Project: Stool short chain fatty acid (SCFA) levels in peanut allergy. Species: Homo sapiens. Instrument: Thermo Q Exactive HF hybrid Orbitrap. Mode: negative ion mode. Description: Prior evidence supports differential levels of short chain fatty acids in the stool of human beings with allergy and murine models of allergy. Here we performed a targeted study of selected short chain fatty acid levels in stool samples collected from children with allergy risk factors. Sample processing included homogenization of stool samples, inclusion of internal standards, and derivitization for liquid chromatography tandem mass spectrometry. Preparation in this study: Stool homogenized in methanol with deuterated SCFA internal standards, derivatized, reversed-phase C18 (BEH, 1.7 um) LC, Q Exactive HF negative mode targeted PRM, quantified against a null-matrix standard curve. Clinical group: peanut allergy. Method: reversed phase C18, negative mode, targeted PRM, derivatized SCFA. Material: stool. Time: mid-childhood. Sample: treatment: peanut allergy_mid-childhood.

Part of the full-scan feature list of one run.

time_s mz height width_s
317 282.0733 8.6e3 3
317 227.9666 7.5e3 29
317 174.9965 8.2e3 10
317 372.9035 7.4e3 5
318 420.1530 2.6e4 3
318 174.8282 7.2e3 15
318 353.8571 9.1e3 4
318 264.8894 6.2e3 5
318 287.0887 6.1e3 11
319 420.2735 2.0e4 3
319 348.8595 7.2e3 12
319 236.0022 1.0e4 8
319 170.8701 7.8e3 16
319 172.8313 7.6e3 11
319 191.0192 7.1e3 4
319 240.9107 7.0e3 12
319 159.8860 7.0e3 9
319 369.8614 6.4e3 13
319 182.8961 7.0e3 5
320 291.8748 7.5e3 23
320 392.8468 6.4e3 7
320 259.9097 7.0e3 4
320 359.1477 1.9e4 3
320 171.0068 1.8e4 46
321 349.0132 6.9e3 4
321 229.9010 6.6e3 4
321 248.9187 6.3e3 5
321 209.9291 6.2e3 2
321 207.9838 1.1e4 11
321 174.9965 8.1e3 6
321 235.9900 2.9e4 5
321 238.0830 1.5e4 4
321 304.0900 8.2e3 3
321 372.9030 6.8e3 3
321 185.0272 6.8e3 12
322 328.0902 8.8e3 3
322 301.0712 8.5e3 3
322 227.1287 7.9e3 3
322 331.1090 7.2e3 2
322 353.8566 7.7e3 5
322 150.9336 6.7e3 20
322 248.8999 7.5e3 25
322 233.8561 7.5e3 9
322 299.8278 6.3e3 4
323 191.0192 7.5e3 9
323 182.9767 6.9e3 33
323 282.1098 1.1e4 5
323 359.8529 7.6e3 9
323 334.9976 7.2e3 18
323 242.8746 7.2e3 9
323 258.8190 6.8e3 7
323 351.1063 9.5e3 2
323 353.8570 8.7e3 5
323 308.9981 9.4e3 30
323 351.9010 6.4e3 9
324 291.0076 6.1e3 7
324 222.8990 6.9e3 8
324 237.9074 7.0e3 25
324 271.0212 6.2e3 8
324 170.9435 3.8e4 7
324 307.9165 6.9e3 25
325 223.0471 1.5e4 3
325 344.8222 6.9e3 18
325 249.9421 6.3e3 11
326 233.8561 6.6e3 10
326 217.8537 6.5e3 5
326 263.0787 1.1e4 3
326 288.9367 6.4e3 2
327 236.0017 1.1e4 8
327 345.8644 6.6e3 7
327 206.8427 6.3e3 9
327 252.9951 6.3e3 21
327 353.8572 8.6e3 3
327 351.0950 7.3e3 2
327 225.0618 7.3e3 14
327 249.9639 7.0e3 14
327 259.8972 6.7e3 2
327 166.8938 6.3e3 12
327 164.8354 6.0e3 19
327 235.9915 2.5e4 2
327 326.9038 6.9e3 33
327 194.9326 6.1e3 5
328 322.9565 8.4e3 2
328 174.9971 6.8e3 8
328 182.8961 6.1e3 8
328 191.9301 6.0e3 6
328 320.9586 8.3e3 3
328 175.9680 6.5e3 17
328 260.0445 2.7e4 3
328 235.9889 2.4e4 3
328 315.8336 7.0e3 9
328 153.0160 6.6e3 8
328 240.9027 6.5e3 7
329 287.0636 1.7e4 3
329 294.1099 9.6e3 3
329 262.0415 7.7e3 3
329 211.9179 7.7e3 26
329 225.0645 6.4e3 2
329 207.0118 1.5e4 3
329 292.0554 1.4e4 3
329 180.0831 1.0e4 5
329 392.8468 6.6e3 6
329 222.8990 6.3e3 5
329 368.9903 8.7e3 3
329 348.8595 6.5e3 8
329 492.8060 6.1e3 7
329 235.8497 9.5e3 7
329 236.0311 9.0e3 3
329 306.1210 8.7e3 3
330 353.8567 7.0e3 1
330 235.8612 2.8e4 4
330 336.1317 2.2e4 3
330 150.9979 7.0e3 19
330 174.8284 6.3e3 10
330 317.8306 6.3e3 3
330 298.1046 1.1e4 2
330 279.9668 9.8e3 9
330 372.1083 6.6e3 2
331 277.9361 7.0e3 9
331 210.9832 6.6e3 15
331 173.0812 2.3e4 4
331 324.9641 1.0e4 9
331 353.8570 9.5e3 3
331 213.8873 7.4e3 8
331 294.0346 6.6e3 6
331 172.8313 6.5e3 7
331 178.9932 6.4e3 4
331 181.0379 2.6e4 8
331 217.0212 9.6e3 9
331 392.9519 8.4e3 8
331 182.9766 7.4e3 4
331 288.9367 6.8e3 5
332 306.9034 1.3e4 9
332 207.9842 1.2e4 7
332 236.0017 9.6e3 11
332 280.9275 9.5e3 9
332 226.0467 8.6e3 7
332 236.8872 6.4e3 3
332 248.0289 2.9e4 7
332 222.9109 7.4e3 21
332 218.0149 3.2e4 9
332 235.9904 3.0e4 7
332 314.9355 1.2e4 9
332 297.9774 6.5e3 7
333 278.9300 4.0e4 8
333 174.9968 7.9e3 9
333 244.0405 7.7e3 7
333 302.9912 7.4e3 19
333 240.9107 6.6e3 4
333 217.8537 6.2e3 8
333 353.8571 1.1e4 7
333 316.8490 6.4e3 5
333 304.9066 2.0e4 8
333 277.9401 6.4e3 7
333 169.0499 7.9e3 3
333 195.9066 7.8e3 10
333 356.0196 7.4e3 3
333 239.0802 6.2e3 4
334 274.0603 3.2e4 4
334 306.0710 1.6e4 4
334 279.1101 1.3e4 3
334 276.0572 9.9e3 4
334 301.0792 2.6e4 4
334 179.9990 1.4e4 4
334 334.9743 1.2e4 4
334 225.0617 8.9e3 9
334 182.9880 6.8e3 4
334 387.8756 6.6e3 4
334 248.9187 6.2e3 2
334 383.0064 6.1e3 3
334 363.8697 8.9e3 8
334 294.9860 8.1e3 13
334 336.9721 7.6e3 3
334 161.0023 6.4e3 2
334 276.9918 6.3e3 2
335 258.8190 6.6e3 3
335 170.9435 3.9e4 8
335 252.0626 2.2e4 4
335 185.0272 9.0e3 13
335 228.9938 6.4e3 5
335 257.0254 6.0e3 3
335 235.8630 2.6e4 2
335 232.9147 2.3e4 13
335 207.8787 1.0e4 3
335 302.9911 7.9e3 5
335 186.9138 6.8e3 4
335 168.9803 6.3e3 5
335 327.8595 6.3e3 4
336 154.8976 6.3e3 4
336 183.0051 6.1e3 3
336 329.1370 2.4e4 3
336 375.1425 2.2e4 2
336 175.9239 7.1e3 15
336 242.8746 7.2e3 5
337 368.8900 6.1e3 7
337 349.0132 7.8e3 16
337 235.8517 7.3e3 4
337 171.0193 6.9e3 6
337 213.8873 6.7e3 3
337 240.9107 7.8e3 5
338 196.9406 7.7e3 26
338 178.9931 6.6e3 2
338 264.9346 1.1e4 25
338 180.0842 6.3e3 2
338 231.8712 6.1e3 5
338 207.9844 1.0e4 4
338 233.0042 9.5e3 26
338 323.9008 6.4e3 5
338 217.0126 7.6e3 4
339 235.9907 2.9e4 3
339 180.9229 1.6e4 19
339 273.9233 8.0e3 3
339 174.9969 8.1e3 4
339 236.7589 1.3e4 4
339 221.0040 8.7e3 12
339 187.0382 7.7e3 43
339 227.9980 7.0e3 4
339 429.8600 6.8e3 18
340 173.0224 1.7e4 16
340 219.0083 1.0e4 27
340 235.8610 2.9e4 6
340 433.8716 1.3e4 5
340 200.9973 1.0e4 2
340 191.0193 9.8e3 12
340 309.0399 9.7e3 2
340 186.9818 8.3e3 3
340 202.9969 7.8e3 30
340 234.7614 4.0e4 6
340 207.8778 1.1e4 3
340 180.8124 1.1e4 2
340 374.9069 9.5e3 30
340 174.9145 9.3e3 2
340 235.8491 7.0e3 3
340 159.9811 1.6e4 2
340 218.9883 1.0e4 11
340 174.9968 7.6e3 1
340 173.9439 7.5e3 5
341 198.0286 3.1e4 2
341 446.9064 1.1e4 6
342 190.9470 2.5e4 2
342 375.0814 1.3e4 2
342 254.9896 2.6e4 2
342 180.9229 2.2e4 4
342 224.9990 2.1e4 21
342 317.0066 1.8e4 2
342 273.0169 1.7e4 4
342 333.9668 3.8e4 5
342 305.9937 2.9e4 6
342 273.0923 2.4e4 2
342 236.9991 2.4e4 2
343 399.9573 2.9e4 2
343 343.0752 2.4e4 3
343 443.8655 1.7e4 3
343 477.9736 3.8e4 5
343 197.8117 3.7e4 3
343 181.0803 3.5e4 7
343 448.0708 2.8e4 4
343 176.8167 2.4e4 7
343 407.9909 2.1e4 3
344 178.9771 2.5e4 6
344 445.0522 2.3e4 4
344 179.0646 3.2e4 3
345 234.0431 3.7e4 4
345 294.9701 3.5e4 8
345 176.0458 3.0e4 7
345 159.8930 3.0e4 7
345 399.9573 2.6e4 2
345 178.0583 1.9e4 5
345 235.9903 3.4e4 11
345 427.0957 2.2e4 5
346 328.9040 3.0e4 41
346 297.9778 3.5e4 6
346 330.0946 2.7e4 2
346 178.0502 3.4e4 3
346 233.9466 2.3e4 16
347 282.9499 3.5e4 17
347 228.9085 2.4e4 3
347 336.8590 2.2e4 2
347 179.0646 1.8e4 2
347 235.8616 3.1e4 9
347 302.9751 2.4e4 2
347 454.2580 2.4e4 2
347 240.9285 1.9e4 2
347 197.8120 1.5e4 2
347 154.9179 1.4e4 12
347 219.9498 2.6e4 35
347 283.9134 2.6e4 84
347 209.9350 2.5e4 38
347 229.8742 2.0e4 36
347 296.1253 1.7e4 2
348 187.8882 3.3e4 6
348 180.9227 2.5e4 1
348 277.8769 2.4e4 65
348 342.8250 2.0e4 2
348 191.1071 1.9e4 3
348 174.9257 1.8e4 62
348 197.0317 1.5e4 2
348 234.9117 1.4e4 20
348 237.9247 1.4e4 43
348 236.9120 1.4e4 1
348 182.6499 1.3e4 2
348 327.9742 3.1e4 68
348 232.9443 1.7e4 1
348 155.8733 1.6e4 1
348 305.9180 1.5e4 2
348 170.9849 9.3e3 6
348 189.9310 3.6e4 134
348 286.9084 2.5e4 68
348 361.8727 2.3e4 49
348 234.9339 1.9e4 1
349 401.1712 2.4e4 2
349 160.8412 2.0e4 54
349 193.9318 1.6e4 19
349 325.8625 1.4e4 64
349 309.8798 1.4e4 14
349 176.8835 1.3e4 58
349 174.9977 1.3e4 5
349 446.9063 1.3e4 4
349 232.9350 1.8e4 63
349 277.0944 1.6e4 2
349 313.0320 7.6e3 38
349 258.9161 2.3e4 65
349 286.9125 1.2e4 13
349 315.8335 1.1e4 5
349 164.0345 9.0e3 6
349 262.9119 3.3e4 135
349 232.9146 3.1e4 8
349 176.9597 1.9e4 64
349 307.8750 1.6e4 3
349 399.9202 1.5e4 9
349 275.9063 1.2e4 63
349 265.9509 1.1e4 6
350 155.8648 1.4e4 33
350 184.8949 1.1e4 22
350 243.9469 1.0e4 61
350 179.8412 1.0e4 26
350 248.8998 9.0e3 5
350 228.9938 8.0e3 2
350 217.0128 6.1e3 1
350 234.7614 3.8e4 6
350 171.0656 1.6e4 47
350 265.8866 1.1e4 14
350 150.9336 7.3e3 15
350 194.0014 1.3e4 1
350 355.8621 1.1e4 3
350 321.9118 9.2e3 18
350 287.9129 8.9e3 6
350 314.8742 8.5e3 22
350 236.9120 7.8e3 6
350 235.8517 6.3e3 1
351 223.9019 2.1e4 63
351 153.9324 1.8e4 63
351 225.9154 1.7e4 47
351 309.8703 1.3e4 26
351 207.8775 1.0e4 2
351 410.8128 9.0e3 3
351 177.0398 7.5e3 58
351 267.8871 6.4e3 11
351 239.9786 6.0e3 2
351 241.8920 3.8e4 66
351 203.8440 2.4e4 49
351 160.9347 2.3e4 63
351 236.7587 1.4e4 4
351 250.1450 1.1e4 12
351 283.9543 9.9e3 31
351 353.8564 9.0e3 8
351 326.0997 8.5e3 2
351 250.0469 7.1e3 3
351 186.8875 1.4e4 44
351 192.8900 1.4e4 59
351 307.8563 9.1e3 16
351 184.8966 8.6e3 3
351 184.0246 6.9e3 3
351 216.0129 1.5e4 61
351 283.9471 1.5e4 41
351 269.8452 9.2e3 10
351 193.9263 9.0e3 62
351 216.8716 7.2e3 2
352 251.8637 2.1e4 38
352 221.9026 1.2e4 52
352 219.9309 1.0e4 8
352 256.8897 7.7e3 45
352 218.8535 6.9e3 40
352 272.9213 6.6e3 6
352 267.9089 1.1e4 62
352 403.8787 1.1e4 63
352 208.8368 9.4e3 38
352 311.8521 8.7e3 37
352 317.9454 8.4e3 25
352 191.0192 8.1e3 3
352 252.9944 6.7e3 16
352 291.8652 1.2e4 20
352 185.0814 1.0e4 3
352 196.9406 7.4e3 30
352 351.0950 7.1e3 2
352 288.0759 1.8e4 3
352 339.9086 1.7e4 19
352 314.8510 9.6e3 14
352 177.8441 9.3e3 26
352 207.8782 8.9e3 4
